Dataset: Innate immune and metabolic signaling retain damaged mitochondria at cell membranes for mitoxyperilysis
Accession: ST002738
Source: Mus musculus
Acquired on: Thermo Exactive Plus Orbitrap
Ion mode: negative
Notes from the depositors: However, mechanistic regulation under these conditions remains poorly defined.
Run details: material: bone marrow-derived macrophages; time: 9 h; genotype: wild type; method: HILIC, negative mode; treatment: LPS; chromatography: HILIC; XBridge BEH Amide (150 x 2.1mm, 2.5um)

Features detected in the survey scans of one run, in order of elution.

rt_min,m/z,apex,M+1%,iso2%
5.33,847.5391,4.9e5,55,-
5.33,85.0081,4.7e5,-,-
5.33,99.0087,4.3e5,-,-
5.33,849.5550,3.6e5,-,-
5.33,85.0173,2.9e5,-,-
5.33,821.5577,2.5e5,-,-
5.33,831.5051,2.4e5,-,-
5.33,118.9268,2.3e5,-,-
5.33,182.4397,1.9e5,-,-
5.33,85.0457,1.3e5,-,-
5.33,85.0407,1.2e5,-,-
5.33,85.0135,1.0e5,-,-
5.37,788.5484,9.5e5,52,-
5.37,760.5171,8.9e5,44,-
5.37,228.9443,8.9e5,-,-
5.37,147.0298,7.5e5,-,-
5.37,155.0018,3.9e5,-,-
5.37,129.0606,2.1e5,-,-
5.37,85.0511,2.0e5,-,-
5.37,135.9451,2.0e5,-,-
5.41,141.0169,1.1e6,-,-
5.41,85.0086,6.8e5,-,-
5.41,129.0043,6.4e5,-,-
5.41,128.9807,5.0e5,-,-
5.41,807.5059,3.9e5,56,-
5.41,121.0407,3.3e5,-,-
5.41,129.0365,3.2e5,-,-
5.41,132.8679,2.9e5,-,-
5.41,85.0383,2.8e5,-,-
5.41,101.0244,1.9e5,-,-
5.41,85.0139,1.9e5,-,-
5.41,732.4839,1.9e5,-,-
5.41,784.5166,1.8e5,-,-
5.41,229.9445,1.7e5,-,-
5.41,85.0450,1.6e5,-,-
5.41,72.9927,1.6e5,-,-
5.46,273.1268,5.8e5,33,-
5.46,114.9341,3.5e5,-,-
5.49,211.0223,4.2e5,-,-
5.49,85.0502,2.8e5,-,-
5.49,61.0176,1.4e5,-,-
5.49,116.9724,1.3e5,-,-
5.49,134.8649,1.3e5,-,-
5.53,324.9919,9.1e4,-,-
5.53,143.0713,8.0e4,-,-
5.57,123.9020,3.8e5,-,-
5.57,132.8679,2.6e5,-,-
5.57,125.9003,2.3e5,-,-
5.57,433.0365,2.0e5,-,-
5.57,303.0097,1.3e5,-,-
5.57,168.9893,1.3e5,-,-
5.57,151.0012,1.2e5,-,-
5.57,339.2000,1.2e5,-,-
5.57,143.9914,9.6e4,-,-
5.57,188.9749,9.0e4,-,-
5.57,233.0042,7.5e4,-,-
5.57,137.9864,7.2e4,-,-
5.57,226.9500,6.7e4,-,-
5.61,268.9367,1.1e5,-,-
5.61,151.0401,8.5e4,-,-
5.61,297.0017,5.3e4,-,-
5.61,61.9821,4.6e4,-,-
5.65,62.9848,1.2e5,-,-
5.65,300.0392,8.8e4,-,-
5.65,127.8974,7.2e4,-,-
5.65,137.9405,6.3e4,-,-
5.65,338.9866,5.5e4,-,-
5.65,366.0054,5.3e4,-,-
5.65,61.9930,4.8e4,-,-
5.65,98.0247,4.3e4,-,-
5.69,658.3116,6.8e4,-,-
5.69,208.9598,4.2e4,-,-
5.73,158.8708,6.0e4,-,-
5.73,119.9470,5.4e4,-,-
5.77,127.8973,5.7e4,-,-
5.77,212.9791,4.1e4,-,-
5.82,161.9135,1.2e5,-,-
5.86,146.9660,6.6e5,-,-
5.86,61.9827,4.3e4,-,-
5.94,315.9739,1.1e5,-,-
5.94,158.8449,6.1e4,-,-
5.98,163.8965,1.9e5,-,-
5.98,165.8943,1.8e5,-,-
5.98,169.8495,1.6e5,-,-
5.98,167.8515,1.3e5,-,-
5.98,160.8430,1.3e5,-,-
5.98,180.8420,8.9e4,-,-
5.98,182.8248,8.8e4,-,-
5.98,178.8441,8.6e4,-,-
5.98,162.8409,7.4e4,-,-
5.98,232.9252,5.6e4,-,-
5.98,317.9718,5.2e4,-,-
5.98,230.9272,5.1e4,-,-
5.98,313.9759,4.6e4,-,-
5.98,180.8269,4.3e4,-,-
5.98,171.8476,4.2e4,-,-
6.06,61.9827,5.3e4,-,-
6.14,114.9363,7.2e5,2,44
6.14,63.9921,3.5e5,-,-
6.18,115.0401,6.3e5,3,-
6.22,133.9916,1.1e5,-,-
6.22,180.0335,5.4e4,-,-
6.26,167.0383,7.7e4,-,-
6.30,126.9051,5.8e4,-,-
6.51,112.9856,6.8e4,-,-
6.51,282.0309,5.5e4,15,-
6.55,152.9863,3.3e5,1,5
6.55,125.9289,1.5e5,-,-
6.55,256.2361,7.4e4,6,-
6.55,186.9779,6.5e4,-,-
6.55,233.1545,4.4e4,-,-
6.63,283.2640,2.9e5,-,-
6.67,192.9892,6.1e4,-,-
6.96,189.0180,5.4e4,-,-
7.08,140.9863,2.4e5,-,-
7.08,197.0488,1.3e5,8,5
7.08,157.1233,1.2e5,10,-
7.08,158.9390,8.9e4,-,-
7.08,171.1390,8.6e4,11,-
7.08,124.9716,4.3e4,-,-
7.12,288.9914,3.0e5,9,-
7.12,351.0333,1.5e5,18,-
7.16,165.8943,2.2e5,-,-
7.16,229.0385,2.1e5,-,-
7.16,163.8964,1.9e5,-,-
7.16,267.0905,4.2e4,-,-
7.20,80.9354,4.4e4,-,-
7.24,80.9088,7.8e4,-,-
7.28,126.9358,2.4e5,-,-
7.28,82.9457,2.3e5,-,-
7.28,128.9329,1.5e5,-,-
7.28,84.9429,1.3e5,-,-
7.28,78.9113,7.2e4,-,-
7.28,80.8976,6.9e4,-,-
7.32,165.0226,1.2e5,-,-
7.32,78.9371,9.5e4,-,-
7.32,78.8998,6.2e4,-,-
7.32,284.7326,5.8e4,-,-
7.32,286.7308,5.5e4,-,-
7.32,78.9253,5.3e4,-,-
7.32,80.9235,5.2e4,-,-
7.36,160.8430,9.0e5,-,-
7.36,178.8441,6.7e5,-,-
7.36,180.8269,6.5e5,-,-
7.36,184.8228,6.3e5,-,-
7.36,169.8495,4.2e5,-,-
7.36,162.8409,3.8e5,-,-
7.36,167.8514,3.3e5,-,-
7.36,177.8694,2.5e5,-,-
7.36,171.8476,1.4e5,-,-
7.36,175.8714,1.3e5,-,-
7.36,179.8674,1.1e5,-,-
7.36,185.0124,1.1e5,-,-
7.36,315.9738,1.0e5,-,-
7.36,80.9357,9.9e4,-,-
7.36,78.9117,8.1e4,-,-
7.36,80.9093,7.8e4,-,-
7.36,313.9759,6.8e4,-,-
7.36,78.9267,5.8e4,-,-
7.36,224.7623,5.2e4,-,-
7.36,317.9716,5.2e4,-,-
7.36,80.9249,5.1e4,-,-
7.36,80.9071,4.9e4,-,-
7.36,82.9913,4.3e4,-,-
7.36,80.9058,4.3e4,-,-
7.36,76.9939,4.2e4,-,-
7.36,80.8959,4.1e4,-,-
7.36,78.9082,4.0e4,-,-
7.40,180.8421,6.3e5,-,-
7.40,158.8449,4.3e5,-,-
7.40,230.9271,1.5e5,-,-
7.40,232.9252,1.4e5,-,-
7.40,248.7676,7.9e4,-,-
7.40,346.9797,7.6e4,-,-
7.40,222.7646,7.5e4,-,-
7.40,179.8443,7.2e4,-,-
7.40,181.8421,6.2e4,-,-
7.40,198.7988,5.6e4,-,-
7.40,344.9817,4.8e4,-,-
7.40,218.8958,4.4e4,-,-
7.40,348.9777,4.2e4,-,-
7.44,281.0591,1.5e5,32,-
7.44,194.0127,6.0e4,-,-
7.44,250.7656,4.2e4,-,-
7.48,216.9810,3.0e5,9,7
7.52,773.5379,5.4e5,44,-
7.52,159.0662,1.6e5,10,-
7.52,771.5222,6.6e4,35,-
7.56,167.0018,1.3e5,-,-
7.56,745.5049,1.0e5,41,-
7.56,314.0252,9.3e4,-,-
7.56,151.0434,5.7e4,-,-
7.56,100.9609,4.1e4,-,-
7.61,170.9968,2.0e5,-,-
7.61,747.5208,1.1e5,46,-
7.61,115.0764,8.8e4,-,-
7.69,146.9659,1.4e5,-,-
7.73,143.0713,9.8e4,-,-
7.73,163.0401,6.8e4,-,-
7.73,139.9989,5.1e4,-,-
